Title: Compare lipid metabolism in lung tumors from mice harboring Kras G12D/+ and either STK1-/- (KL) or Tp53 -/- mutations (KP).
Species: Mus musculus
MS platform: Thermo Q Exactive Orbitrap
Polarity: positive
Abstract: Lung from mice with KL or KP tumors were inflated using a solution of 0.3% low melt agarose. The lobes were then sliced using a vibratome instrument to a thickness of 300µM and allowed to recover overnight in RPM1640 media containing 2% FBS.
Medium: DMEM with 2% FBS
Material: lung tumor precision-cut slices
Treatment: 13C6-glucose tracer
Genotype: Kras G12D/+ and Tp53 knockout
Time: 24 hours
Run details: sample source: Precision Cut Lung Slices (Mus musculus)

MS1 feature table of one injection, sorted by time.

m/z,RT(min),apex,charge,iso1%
1624.225,12.65,6.7e5,1,109
1108.770,12.66,1.5e6,1,70
1588.167,12.66,1.0e6,1,93
1587.230,12.66,8.3e5,-,-
1458.117,12.66,8.1e5,-,-
1325.866,12.66,7.6e5,-,-
723.510,12.66,6.9e5,-,-
957.809,12.66,6.9e5,-,-
781.618,12.66,6.8e5,-,-
1524.171,12.66,6.3e5,-,-
773.578,12.67,4.4e6,-,-
730.564,12.67,3.6e6,-,-
1510.204,12.67,2.0e6,-,-
798.540,12.67,1.8e6,1,56
1228.997,12.67,1.6e6,1,77
1583.216,12.67,1.2e6,-,-
629.550,12.67,1.0e6,-,-
790.574,12.67,9.9e5,-,-
1546.119,12.67,9.9e5,1,89
588.532,12.67,9.1e5,-,-
647.503,12.67,7.7e5,-,-
814.558,12.67,7.4e5,-,-
926.728,12.67,6.8e5,-,-
1552.109,12.67,6.7e5,-,-
1541.209,12.67,6.5e5,-,-
835.668,12.68,1.3e6,1,75
1608.226,12.68,6.8e5,-,-
1564.165,12.69,9.9e5,1,83
524.540,12.69,9.7e5,-,-
745.668,12.69,9.1e5,-,-
1464.135,12.69,8.6e5,-,-
1511.209,12.70,2.7e6,1,84
1508.198,12.70,2.5e6,1,134
1574.209,12.70,2.1e6,1,85
668.523,12.70,2.1e6,-,-
1538.151,12.70,1.7e6,1,89
1467.150,12.70,1.4e6,1,72
844.605,12.70,1.4e6,-,-
624.236,12.70,7.2e5,3,92
824.615,12.71,6.7e6,1,54
1134.786,12.71,2.1e6,1,67
665.513,12.71,1.8e6,1,50
1499.165,12.71,1.6e6,1,76
1466.146,12.71,9.5e5,-,-
1549.186,12.71,9.1e5,-,-
530.529,12.71,9.1e5,-,-
936.749,12.71,8.9e5,-,-
690.505,12.71,8.1e5,-,-
650.513,12.71,7.8e5,-,-
804.573,12.71,6.4e5,-,-
1557.202,12.72,2.9e6,-,-
827.626,12.72,1.4e6,1,44
1522.116,12.72,1.0e6,1,88
891.657,12.72,7.0e5,1,79
1524.195,12.72,7.3e6,1,100
1559.214,12.72,2.6e6,1,94
775.543,12.72,2.5e6,-,-
1483.181,12.72,1.5e6,1,63
1528.110,12.72,1.5e6,1,100
1535.215,12.72,1.4e6,1,77
800.555,12.72,1.3e6,-,-
770.625,12.72,1.1e6,-,-
779.657,12.72,1.0e6,-,-
1494.168,12.72,1.0e6,-,-
1520.105,12.72,7.2e5,1,86
1517.162,12.73,6.7e6,1,63
1504.110,12.73,5.7e6,1,97
801.619,12.73,4.8e6,1,27
785.581,12.73,2.4e6,-,-
775.644,12.73,1.6e6,1,51
1492.160,12.73,8.5e5,-,-
822.657,12.73,7.9e5,1,66
1547.169,12.73,7.5e5,1,119
1514.151,12.74,5.9e6,1,107
755.567,12.74,3.8e6,-,-
781.582,12.74,3.5e6,1,39
1496.162,12.74,1.3e6,1,74
1582.213,12.74,1.1e6,-,-
1486.120,12.74,7.7e5,-,-
774.540,12.75,4.6e6,-,-
1480.110,12.75,2.1e6,1,109
802.574,12.75,1.2e6,1,51
1483.129,12.75,1.0e6,-,-
816.588,12.75,9.4e5,-,-
716.595,12.75,8.9e5,-,-
1603.235,12.75,8.6e5,1,96
1600.223,12.75,7.7e5,-,-
1513.137,12.75,6.2e5,-,-
784.583,12.76,5.9e6,-,-
843.648,12.76,4.3e6,1,50
906.790,12.76,3.8e6,1,67
803.626,12.76,3.1e6,-,-
1530.123,12.76,2.1e6,1,59
623.503,12.76,1.3e6,-,-
690.542,12.76,9.6e5,-,-
1493.163,12.76,8.9e5,-,-
818.589,12.76,8.2e5,-,-
856.814,12.76,7.9e5,-,-
789.547,12.76,7.8e5,-,-
801.559,12.76,6.8e5,-,-
829.678,12.76,6.5e5,-,-
561.519,12.77,5.5e6,1,34
600.613,12.77,2.9e6,-,-
893.832,12.77,2.7e6,1,59
950.819,12.77,2.3e6,-,-
872.768,12.77,1.5e6,-,-
1508.133,12.77,9.2e5,-,-
756.551,12.77,8.6e5,-,-
852.712,12.77,6.9e5,-,-
868.605,12.77,6.3e5,-,-
731.578,12.78,5.0e6,-,-
644.523,12.78,3.5e6,1,47
641.513,12.78,2.6e6,1,36
885.763,12.78,2.0e6,1,50
1482.120,12.78,1.8e6,-,-
541.482,12.78,1.4e6,-,-
883.757,12.78,9.3e5,-,-
642.581,12.78,8.6e5,-,-
1566.181,12.78,7.0e5,-,-
581.599,12.79,6.3e6,1,46
563.464,12.79,8.7e5,-,-
952.824,12.79,8.1e5,-,-
928.735,12.79,8.0e5,-,-
783.600,12.79,6.4e5,-,-
1602.227,12.79,6.3e5,-,-
599.610,12.79,6.2e6,-,-
1498.119,12.79,2.5e6,1,100
1540.164,12.79,1.9e6,1,111
1555.225,12.79,1.9e6,-,-
626.513,12.79,1.4e6,1,48
1474.119,12.79,1.4e6,-,-
520.472,12.80,1.7e6,-,-
808.775,12.80,9.9e5,-,-
807.634,12.80,8.6e5,-,-
1532.137,12.80,8.0e5,1,82
734.605,12.81,4.6e6,1,44
1550.210,12.81,2.7e6,1,107
620.523,12.81,2.3e6,1,55
696.613,12.81,1.4e6,1,53
613.554,12.81,1.1e6,1,54
846.637,12.81,1.0e6,1,57
1524.134,12.81,1.0e6,1,102
743.606,12.81,9.7e5,-,-
1511.170,12.81,7.9e5,1,76
1509.162,12.81,7.2e5,-,-
1448.105,12.81,6.7e5,-,-
1553.219,12.82,3.7e6,1,96
1542.183,12.82,3.1e6,1,73
617.513,12.82,2.4e6,1,47
1556.231,12.82,1.3e6,-,-
1567.184,12.82,1.0e6,1,54
1475.121,12.82,1.0e6,1,100
1532.215,12.82,7.5e5,-,-
697.365,12.83,6.8e6,1,29
599.503,12.83,2.6e6,1,63
602.513,12.83,2.0e6,1,44
1584.233,12.83,1.9e6,1,101
814.611,12.83,1.9e6,-,-
1562.233,12.83,1.4e6,1,64
1522.177,12.84,1.6e6,-,-
850.631,12.84,1.1e6,1,61
882.754,12.84,1.0e6,-,-
1610.244,12.84,9.4e5,1,82
826.572,12.84,9.0e5,-,-
810.672,12.84,6.5e5,-,-
605.550,12.85,4.8e6,1,50
574.555,12.85,4.6e6,1,42
1534.177,12.86,5.0e6,1,94
592.566,12.86,4.8e6,1,39
1492.130,12.86,4.1e6,1,116
796.673,12.86,2.0e6,1,40
1561.228,12.86,1.9e6,-,-
628.602,12.86,8.9e5,-,-
889.650,12.86,7.9e5,-,-
770.625,12.86,5.3e6,1,27
1557.231,12.86,4.4e6,1,77
1626.241,12.86,2.6e6,1,83
1585.194,12.86,1.6e6,1,48
1573.261,12.86,1.6e6,1,88
1565.236,12.86,1.5e6,1,97
1584.191,12.86,9.0e5,-,-
852.800,12.86,6.6e5,-,-
1542.144,12.87,1.4e6,1,101
818.566,12.87,9.7e5,-,-
1588.205,12.87,9.1e5,-,-
1599.277,12.88,7.0e6,1,106
716.558,12.88,5.6e6,1,47
711.566,12.88,2.0e6,-,-
1650.296,12.88,1.6e6,1,49
1601.225,12.88,8.5e5,-,-
1604.239,12.88,6.8e5,-,-
1622.329,12.89,4.6e6,1,107
808.666,12.89,2.5e6,1,63
708.556,12.89,2.1e6,1,41
758.605,12.89,1.7e6,1,54
1607.245,12.89,1.2e6,1,122
1356.910,12.89,1.2e6,1,63
1625.341,12.89,1.0e6,-,-
860.613,12.89,9.9e5,1,81
946.718,12.90,3.8e6,1,65
